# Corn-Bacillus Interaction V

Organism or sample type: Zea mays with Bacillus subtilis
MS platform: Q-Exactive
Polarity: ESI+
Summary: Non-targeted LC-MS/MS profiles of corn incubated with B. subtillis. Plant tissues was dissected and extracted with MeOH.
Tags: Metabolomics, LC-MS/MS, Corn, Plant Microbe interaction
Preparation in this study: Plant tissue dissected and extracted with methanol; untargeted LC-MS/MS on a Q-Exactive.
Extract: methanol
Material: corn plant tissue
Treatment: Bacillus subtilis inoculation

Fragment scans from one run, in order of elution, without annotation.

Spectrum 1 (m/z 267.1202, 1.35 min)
237.037|100 220.910|66 245.013|50 136.063|42 101.061|28
244.889|23 147.046|21 84.960|21 204.104|19 95.086|17
109.102|14

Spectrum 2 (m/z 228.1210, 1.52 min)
228.121|100 197.042|7 163.943|3 181.953|2 170.083|2
146.963|1 128.952|1 200.920|1 167.072|1 218.932|1
151.077|1 183.103|1

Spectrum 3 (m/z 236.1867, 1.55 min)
177.055|100 213.923|96 149.062|33 172.955|32 84.961|32
183.915|17 230.959|16 172.979|13 196.063|13 179.109|11
201.924|9 101.061|9 218.156|9 219.104|9 226.079|9
95.087|9 166.194|8 231.057|8 93.072|8 133.103|7
112.152|7

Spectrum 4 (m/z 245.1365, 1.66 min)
245.136|100 124.089|29 84.961|3 95.050|3 240.912|3
204.934|2 165.093|2 169.054|2 193.125|2 86.097|2
108.879|2 207.101|2

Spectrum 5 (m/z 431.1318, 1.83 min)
175.037|100 431.132|97 401.123|18 140.069|11 355.396|6
236.067|6 215.041|6 176.043|5 288.311|5

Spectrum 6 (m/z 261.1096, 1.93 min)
237.909|100 169.088|75 90.978|66 84.961|51 136.077|19
217.124|15 178.051|14 120.067|14 101.060|14 112.085|13
245.141|13 116.072|13 123.082|13 126.012|12 93.071|12
95.091|11

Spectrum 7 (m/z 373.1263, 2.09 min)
373.126|100 166.050|17 194.045|14 137.060|6 86.097|4
176.046|3 103.040|2 138.057|1 177.056|1 110.061|1
201.056|1 197.092|1 111.045|1

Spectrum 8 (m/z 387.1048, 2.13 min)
387.104|100 89.060|24 241.005|19 222.995|19 88.077|16
84.961|15 278.984|9 86.097|8 215.025|8 133.087|7
137.061|5 90.977|5 132.103|4 171.115|4 109.057|4
283.180|4 249.789|3 290.174|3 273.735|3 242.037|3
291.840|3 140.070|3 302.888|3 191.041|3

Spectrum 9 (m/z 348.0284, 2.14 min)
209.985|100 255.990|55 239.996|43 181.990|39 265.979|34
221.985|22 237.980|21 137.060|21 307.000|19 151.980|18
212.001|16 210.991|12 268.017|10 325.019|10 285.990|9
212.988|9 225.983|8 230.998|8 283.990|8 308.008|8
299.095|7 95.050|7 169.992|7 227.998|6 250.004|6

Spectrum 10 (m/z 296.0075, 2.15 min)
84.960|100 232.928|54 256.020|38 250.939|33 102.970|24
200.030|21 296.007|20 204.933|14 274.030|11 120.981|9
278.001|8 214.921|7 176.941|6 279.126|6 222.948|6
241.005|5 158.930|5 233.121|5 279.091|5 95.050|5

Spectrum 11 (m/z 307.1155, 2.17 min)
307.120|100 130.088|11 268.017|7 177.057|7 84.961|6
209.987|3 250.004|3 289.144|3 95.050|3 247.133|3
245.121|2 189.092|2 181.993|2 124.087|2 109.066|2
126.129|2 209.003|2 137.061|1

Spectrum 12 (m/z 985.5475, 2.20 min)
493.281|100 494.283|28 265.085|14 155.120|7 229.207|7
251.073|6

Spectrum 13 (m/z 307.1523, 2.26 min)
307.156|100 130.086|46 177.055|19 264.184|10 289.146|6
145.030|3 291.163|3 289.113|3 84.960|3 245.082|3
109.066|3 227.073|3 291.127|3 203.109|2 245.120|2
291.093|2 263.096|2 231.105|2 124.088|2 121.102|2
83.050|2 95.087|2 273.114|2 149.061|2 263.069|2

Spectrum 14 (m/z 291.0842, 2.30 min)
291.088|100 206.055|27 232.933|15 147.093|13 84.960|12
177.056|8 187.113|7 202.110|7 81.070|5 261.076|5
228.918|5 159.082|5 274.151|4 121.102|4 173.097|4
250.941|4 149.097|4 229.126|4 97.066|4 123.118|4
145.051|4 218.060|4 274.041|4

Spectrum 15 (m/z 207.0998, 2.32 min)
84.960|100 143.997|39 102.970|21 125.986|16 166.050|15
149.060|10 207.103|9 189.055|8 161.060|7 120.981|7

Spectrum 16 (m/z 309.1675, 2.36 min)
309.172|100 291.162|10 293.142|9 247.136|8 123.118|5
151.077|4 133.103|4 291.127|4 161.098|4 275.132|4
99.045|4 202.110|4 121.102|4 147.082|4 293.174|3
219.104|3 203.109|3 187.114|3 149.061|3 145.103|3
131.087|3 247.099|3 163.113|3 273.153|3 263.131|3
135.082|3 95.050|3 121.029|3 145.051|3 161.134|3
231.105|3 95.086|3 229.126|3 131.071|3 291.092|3
84.960|3

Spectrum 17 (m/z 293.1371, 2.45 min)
293.140|100 151.040|7 81.070|6 159.118|6 119.087|5
161.098|5 277.112|5 231.105|4 189.093|4 99.045|4
131.087|4 145.103|4 277.145|4 147.082|4 205.124|4
95.086|4 187.114|4 233.083|4 121.102|4 97.065|4
237.114|4 123.118|4 109.066|3 247.136|3 275.132|3
163.077|3 159.082|3 147.118|3 171.081|3 235.097|3
206.825|3 229.125|3 161.061|3 275.169|3 161.134|3
211.063|3

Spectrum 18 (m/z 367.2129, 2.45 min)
367.211|100 349.205|4 349.168|4 297.029|4 135.082|4
287.133|3 119.087|2 163.076|2 351.217|2 207.138|2
123.082|2 99.045|2 105.072|2 115.040|2 149.098|2
77.909|2 129.861|2 117.071|2 82.931|2

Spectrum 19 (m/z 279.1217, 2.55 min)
279.125|100 217.122|18 263.128|16 149.025|13 84.960|13
191.108|11 234.965|11 261.115|11 233.120|10 99.045|10
215.110|10 101.061|9 81.071|9 175.114|8 189.130|8
177.056|5 80.949|5 145.103|5 161.098|5 131.086|5
111.045|5 261.081|5 109.066|4 119.087|4 171.118|4
245.119|4 187.077|4 205.125|4 207.151|4 133.066|4
203.109|4 159.119|4 187.114|4 175.077|4 135.081|4
263.095|4

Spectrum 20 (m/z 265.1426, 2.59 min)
265.145|100 249.152|14 249.116|13 161.098|12 209.120|12
99.045|11 221.121|11 119.050|11 189.093|11 191.110|10
219.141|10 203.110|10 107.086|10 205.126|10 207.104|10
231.141|10 247.136|10 159.119|10 175.114|9 123.082|9
179.109|9 205.088|8 220.908|8 121.066|8 229.125|8
135.082|8 203.146|8 95.086|8 101.061|8 201.131|7
133.102|6 109.066|5 119.086|5 145.103|5 147.118|5
247.009|5

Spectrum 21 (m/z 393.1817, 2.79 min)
347.174|100 151.039|52 178.062|25 249.101|24 348.178|23
197.044|22 191.059|22 289.132|16 307.142|16 196.073|15
149.024|14 231.090|12 150.029|8 209.070|7 133.019|6
195.068|5 152.045|5 179.069|5 153.057|4 111.045|4

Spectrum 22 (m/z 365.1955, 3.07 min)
365.200|100 331.192|10 347.189|9 331.158|7 303.162|7
109.066|6 175.114|6 329.143|6 349.205|6 90.977|6
123.081|6 111.081|6 117.092|5 151.077|5 349.166|5
137.097|5 257.157|5 313.185|5 243.140|5 91.055|5
95.086|5 135.082|5 260.794|5 347.153|5 165.093|5
121.102|5 99.045|4 285.153|4 93.071|4 159.119|4
267.141|4 173.098|4 229.126|4 125.061|4 189.132|4
303.128|4

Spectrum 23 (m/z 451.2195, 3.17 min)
405.216|100 347.175|24 406.220|24 289.132|16 249.101|16
191.059|14 130.086|12 307.147|10 231.094|7 405.166|4

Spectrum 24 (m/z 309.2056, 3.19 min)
101.060|100 309.209|99 291.163|12 133.103|12 291.199|12
81.071|10 95.086|9 145.103|9 107.087|9 123.082|8
149.098|8 121.030|8 159.118|7 293.143|5 102.064|5
205.125|5 109.102|5 109.066|5 231.141|5 163.113|5
124.113|4 93.071|4 187.114|4 119.086|4 273.151|4

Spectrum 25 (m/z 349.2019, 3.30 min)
349.200|100 90.977|21 331.196|20 285.189|13 333.175|13
289.184|10 95.087|10 137.061|9 109.102|8 123.082|7
315.163|6 81.071|6 331.157|5 303.199|5 121.066|5
157.103|5 133.102|5 333.139|5 99.045|5 121.103|5
151.113|4 123.118|4 149.098|4 175.114|4 332.198|4
215.147|4 179.071|4 163.114|4 333.209|4 95.050|4
269.155|4 289.152|4 107.087|4 173.134|4 286.191|4
147.118|4

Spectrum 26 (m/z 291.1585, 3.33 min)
291.161|100 275.132|14 95.087|12 187.113|11 175.113|10
133.102|9 107.086|7 123.117|7 227.085|7 131.087|7
145.103|7 147.118|7 81.071|6 171.119|6 233.119|6
231.141|6 273.152|6 185.134|6 275.167|5 173.134|5
229.124|5 245.156|5 95.050|5 143.087|5 191.146|5
85.066|5 90.977|5 189.130|5 149.098|5 109.066|5
227.146|5 121.102|5 111.081|5 135.118|5 157.103|5
119.087|5

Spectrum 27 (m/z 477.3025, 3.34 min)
477.304|100 89.061|2 132.046|2 81.071|1 95.086|1
157.103|1 193.105|1 93.071|1 119.087|1 171.119|1
133.102|1 169.123|1 105.071|1 161.099|1 99.045|1
234.023|1 106.067|1 123.118|1 120.082|1

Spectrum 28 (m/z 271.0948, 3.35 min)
177.055|100 149.060|21 121.029|18 192.913|14 248.904|13
84.961|11 178.061|10 109.102|6 210.923|6 107.087|6
121.102|5 81.071|5 95.087|5 225.094|4 157.100|4

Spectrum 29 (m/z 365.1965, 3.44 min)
365.199|100 331.194|19 347.189|17 119.087|13 107.086|13
81.071|13 331.158|11 90.977|10 329.180|10 349.206|9
159.118|9 301.183|9 95.086|9 95.050|8 109.102|8
137.061|7 109.065|7 325.182|7 145.102|7 93.070|7
187.077|7 313.182|7 303.162|7 289.148|7 350.813|7
349.168|7 255.142|7 121.102|7 121.066|6 163.114|6
123.082|6 277.974|6 165.093|6 167.108|6 173.134|6
121.029|6

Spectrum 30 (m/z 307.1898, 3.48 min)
307.193|100 291.163|25 289.183|25 133.103|23 163.114|21
109.102|21 93.071|20 107.086|20 121.102|16 95.086|14
81.071|13 173.134|11 257.036|11 151.077|11 119.087|11
125.097|11 147.118|11 149.098|11 123.081|11 289.148|11
229.161|10 220.909|10 273.152|10 145.103|10 291.198|9
153.092|9 159.118|9 91.055|9 201.130|9 123.118|9
161.097|9 105.071|8 115.076|8 175.115|8 245.156|8
243.141|8
